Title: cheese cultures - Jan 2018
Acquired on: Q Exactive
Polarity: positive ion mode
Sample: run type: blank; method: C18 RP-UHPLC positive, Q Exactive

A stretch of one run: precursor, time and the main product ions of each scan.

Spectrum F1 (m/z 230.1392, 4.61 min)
78.9306[6]
100.9905[6]
139.0682[6]
148.0866[16]
149.0706[7]
181.9940[6]
189.1140[10]
230.1425[100]

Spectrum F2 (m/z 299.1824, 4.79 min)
60.0106[2]
78.9231[2]
94.0779[2]
101.0398[2]
162.9980[4]
164.0291[2]
184.7901[2]
253.1772[10]
288.9602[3]
299.1824[100]

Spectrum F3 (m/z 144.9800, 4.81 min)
62.9294[17]
103.9555[12]
121.9661[100]
144.9821[13]

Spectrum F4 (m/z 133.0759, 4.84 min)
88.0044[8]
89.0020[100]
90.0008[16]
98.0073[57]
99.0061[8]
101.0105[7]
110.0600[8]
112.0178[14]
117.9595[26]
133.0759[39]

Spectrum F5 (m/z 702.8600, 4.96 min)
89.8871[5]
90.9767[60]
104.8477[5]
116.1101[5]
158.9642[57]
226.9518[100]
294.9381[8]
346.8988[7]
430.9143[5]
451.7574[6]

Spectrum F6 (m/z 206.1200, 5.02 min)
58.0657[8]
115.9641[100]
116.0529[5]
123.0443[4]
133.9747[33]
156.9909[12]
164.1188[4]
165.1133[9]
165.9910[10]
184.0014[15]

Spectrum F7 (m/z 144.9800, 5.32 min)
62.9295[17]
103.9556[11]
121.9662[100]
144.9822[12]

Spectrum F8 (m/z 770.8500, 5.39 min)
80.9564[5]
90.9766[52]
148.1056[5]
158.9641[60]
160.0360[7]
226.9516[100]
301.8588[6]
307.1566[6]
362.9267[7]
730.7533[7]

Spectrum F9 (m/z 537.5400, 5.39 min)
90.9768[11]
163.0887[3]
281.2938[23]
282.2785[100]
283.2833[9]
299.3056[21]
434.1240[3]
473.9517[3]
500.6784[4]
523.2280[3]

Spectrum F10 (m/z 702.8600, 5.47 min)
50.0446[3]
90.9767[70]
96.9622[4]
125.0312[4]
158.9642[64]
226.9513[100]
362.9261[8]
410.1233[5]
682.2568[5]

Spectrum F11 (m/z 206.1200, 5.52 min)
58.0656[9]
115.9641[100]
116.0531[8]
124.0871[4]
133.9747[28]
156.9909[7]
165.1143[11]
165.9909[7]
184.0014[14]
206.1176[16]

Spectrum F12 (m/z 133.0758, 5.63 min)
88.0043[9]
89.0020[100]
90.0005[16]
98.0072[61]
99.0058[13]
101.0114[11]
110.0599[10]
112.0177[11]
117.9594[26]
133.0760[52]

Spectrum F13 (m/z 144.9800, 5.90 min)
62.9294[18]
103.9555[12]
121.9661[100]
144.9821[10]

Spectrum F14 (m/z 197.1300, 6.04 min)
72.9373[5]
74.9377[8]
113.9637[21]
114.9655[6]
115.9641[100]
131.9742[10]
132.9762[4]
133.9746[38]
156.9907[9]
197.1285[4]

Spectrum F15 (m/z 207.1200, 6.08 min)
84.9598[61]
102.9702[8]
115.9641[100]
116.9613[4]
125.9862[11]
133.9746[32]
143.9968[18]
156.9908[10]
165.9908[7]
184.0015[12]

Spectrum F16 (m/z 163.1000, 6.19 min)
82.0139[16]
100.0243[100]
113.9637[6]
118.0349[36]
121.9574[5]
122.0713[3]
123.0402[11]
140.9723[6]
141.0508[4]
163.0977[29]

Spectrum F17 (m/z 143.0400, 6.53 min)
56.9653[9]
60.9581[6]
70.0128[20]
79.0180[100]
84.9598[35]
88.0232[49]
97.0076[11]
102.0130[5]
102.9703[5]
120.0236[59]

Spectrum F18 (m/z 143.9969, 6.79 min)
56.9653[5]
70.0129[5]
79.0180[31]
84.9598[100]
88.0232[13]
97.0076[11]
102.9702[17]
120.0236[39]
120.9808[6]
122.0192[61]

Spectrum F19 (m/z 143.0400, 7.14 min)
70.0127[4]
78.9972[4]
79.0180[21]
84.9598[95]
88.0232[13]
97.0076[19]
102.0130[8]
102.9702[16]
120.0236[100]
120.9807[7]

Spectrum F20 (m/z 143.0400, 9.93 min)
56.9653[6]
70.0129[10]
78.9973[5]
79.0181[61]
84.9598[65]
88.0233[31]
97.0077[19]
102.0130[9]
102.9703[11]
120.0237[100]

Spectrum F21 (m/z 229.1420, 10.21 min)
70.0654[19]
81.0703[3]
229.1411[100]

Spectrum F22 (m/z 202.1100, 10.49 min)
70.9420[2]
111.9684[100]
114.9564[4]
119.9572[40]
129.9789[37]
132.9692[3]
137.9678[18]
152.9948[15]
175.0987[2]
202.1111[13]

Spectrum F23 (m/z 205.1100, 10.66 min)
72.9374[8]
90.9477[2]
113.9638[100]
131.9743[44]
154.9903[16]

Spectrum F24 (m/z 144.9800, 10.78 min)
62.9295[18]
103.9556[12]
121.9662[100]
144.9822[13]

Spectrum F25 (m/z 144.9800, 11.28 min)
62.9295[17]
103.9555[11]
121.9662[100]
144.9821[13]

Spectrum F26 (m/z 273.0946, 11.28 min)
57.0443[5]
59.9547[6]
64.9774[8]
65.8897[6]
171.1552[6]
213.0093[7]
230.1409[9]
270.0643[6]
273.0945[100]

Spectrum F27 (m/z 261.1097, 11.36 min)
62.9969[13]
75.0343[13]
118.0641[15]
221.0343[16]
251.7250[15]
261.1089[100]

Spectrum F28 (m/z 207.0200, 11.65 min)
115.9641[100]
116.9725[4]
124.0866[3]
133.9746[32]
156.9907[11]
165.1134[7]
165.9908[8]
166.0966[3]
184.0017[12]
207.0178[3]

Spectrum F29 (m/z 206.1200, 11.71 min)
58.0656[4]
115.9641[100]
116.0530[3]
116.9720[4]
133.9747[30]
156.9906[10]
165.1139[5]
165.9909[9]
184.0014[12]

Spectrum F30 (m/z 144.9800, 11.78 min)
62.9295[17]
103.9556[11]
120.9649[3]
121.9662[100]
144.9822[13]

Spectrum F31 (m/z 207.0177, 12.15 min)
115.9640[100]
116.9725[4]
124.0869[3]
133.9745[33]
156.9905[10]
165.1134[7]
165.9909[6]
166.0974[3]
184.0013[12]
207.0175[3]

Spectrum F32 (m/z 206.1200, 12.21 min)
58.0656[4]
115.9640[100]
116.0528[3]
116.9719[3]
123.0439[3]
133.9746[34]
156.9905[12]
165.1138[6]
165.9908[8]
184.0014[15]

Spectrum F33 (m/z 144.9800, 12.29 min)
62.9295[17]
103.9555[12]
121.9661[100]
144.9821[14]

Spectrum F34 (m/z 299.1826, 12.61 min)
54.9672[2]
162.9980[13]
253.1780[10]
299.1831[100]

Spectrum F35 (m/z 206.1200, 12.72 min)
58.0656[7]
83.0608[3]
115.9641[100]
116.0529[7]
133.9746[35]
156.9908[11]
165.1137[9]
165.9908[9]
184.0020[12]

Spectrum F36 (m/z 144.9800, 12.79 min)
62.9295[19]
103.9556[12]
121.9662[100]
144.9822[12]

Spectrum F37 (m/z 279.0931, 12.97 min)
54.8506[4]
67.7924[5]
69.1513[5]
94.7024[6]
107.5756[6]
153.3282[6]
161.5483[5]
219.0576[37]
233.3112[6]
279.0939[100]

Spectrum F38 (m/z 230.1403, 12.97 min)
50.9377[4]
110.0253[5]
148.0869[21]
165.9631[7]
180.0608[5]
189.1140[7]
213.0975[6]
230.1417[100]

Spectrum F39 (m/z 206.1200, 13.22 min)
58.0656[7]
115.9641[100]
116.0530[6]
133.9746[33]
156.9907[11]
164.1182[4]
165.1137[9]
165.9910[7]
184.0014[15]
206.1175[12]

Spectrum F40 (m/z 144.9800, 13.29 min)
62.9295[18]
103.9556[11]
121.9663[100]
144.9823[14]

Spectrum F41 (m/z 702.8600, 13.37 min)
90.9767[79]
158.9642[68]
226.9312[8]
226.9517[100]
294.9384[5]
298.3155[4]
362.9263[7]
431.4390[4]
586.9826[5]
650.8292[5]

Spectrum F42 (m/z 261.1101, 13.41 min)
56.0657[18]
69.9807[22]
202.9327[29]
261.1087[100]

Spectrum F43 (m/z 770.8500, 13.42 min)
89.9927[6]
90.9766[59]
158.9645[73]
226.9516[100]
247.1040[7]
290.9726[8]
686.2961[8]
686.4321[7]

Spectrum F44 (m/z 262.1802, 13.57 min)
58.0656[25]
262.1802[100]

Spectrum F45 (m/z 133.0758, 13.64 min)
88.0042[6]
89.0020[100]
90.0008[13]
98.0073[63]
99.0058[9]
110.0597[7]
112.0176[9]
117.9594[22]
118.9677[6]
133.0760[35]

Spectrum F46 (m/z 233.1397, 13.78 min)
109.0760[24]
124.0870[23]
133.0756[15]
150.1023[25]
174.1025[43]
191.0921[24]
191.1294[28]
192.1108[25]
216.1140[15]
233.1421[100]

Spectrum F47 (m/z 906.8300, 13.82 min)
90.9766[42]
158.9641[51]
226.9515[100]
294.9386[3]
362.9265[16]
430.9142[9]

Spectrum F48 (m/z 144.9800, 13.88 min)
62.9294[17]
103.9555[13]
121.9661[100]
144.9821[12]

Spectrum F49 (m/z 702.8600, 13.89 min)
63.9067[4]
90.9766[65]
158.9642[58]
226.9519[100]
252.1195[4]
273.2866[4]
362.9242[6]
400.7137[4]
530.2168[5]
666.7018[4]

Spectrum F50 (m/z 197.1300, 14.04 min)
72.9374[4]
74.9377[8]
91.0543[3]
113.9637[18]
114.9659[7]
115.9641[100]
131.9743[8]
132.9763[4]
133.9747[35]
156.9908[9]

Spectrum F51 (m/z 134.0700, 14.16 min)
71.0294[100]
80.0345[20]
90.0006[74]
91.0005[22]
94.0451[12]
98.0073[9]
99.0060[44]
100.0059[16]
119.9571[19]
134.0711[87]

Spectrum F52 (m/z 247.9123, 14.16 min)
84.9596[32]
124.0868[100]
124.8565[6]
125.0905[8]
164.8469[6]
242.9074[13]

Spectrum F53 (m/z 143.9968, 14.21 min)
56.9652[13]
60.9581[2]
61.0077[2]
70.0128[27]
79.0180[100]
84.9598[6]
88.0232[32]
102.0338[2]
121.9661[4]

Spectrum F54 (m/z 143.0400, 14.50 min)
56.9653[10]
60.9581[6]
70.0128[20]
79.0180[100]
84.9598[25]
88.0232[47]
97.0076[8]
102.0129[3]
102.9702[4]
120.0236[35]

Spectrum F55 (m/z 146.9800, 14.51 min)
64.9277[16]
97.0076[20]
105.9539[11]
118.0650[19]
122.0191[52]
123.0230[25]
123.9644[100]
124.0150[94]
128.9510[14]
146.9804[11]

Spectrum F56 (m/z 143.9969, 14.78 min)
56.9652[3]
79.0180[17]
84.9598[100]
88.0232[9]
97.0077[11]
102.9702[19]
120.0236[35]
120.9808[7]
121.9663[4]
122.0192[64]
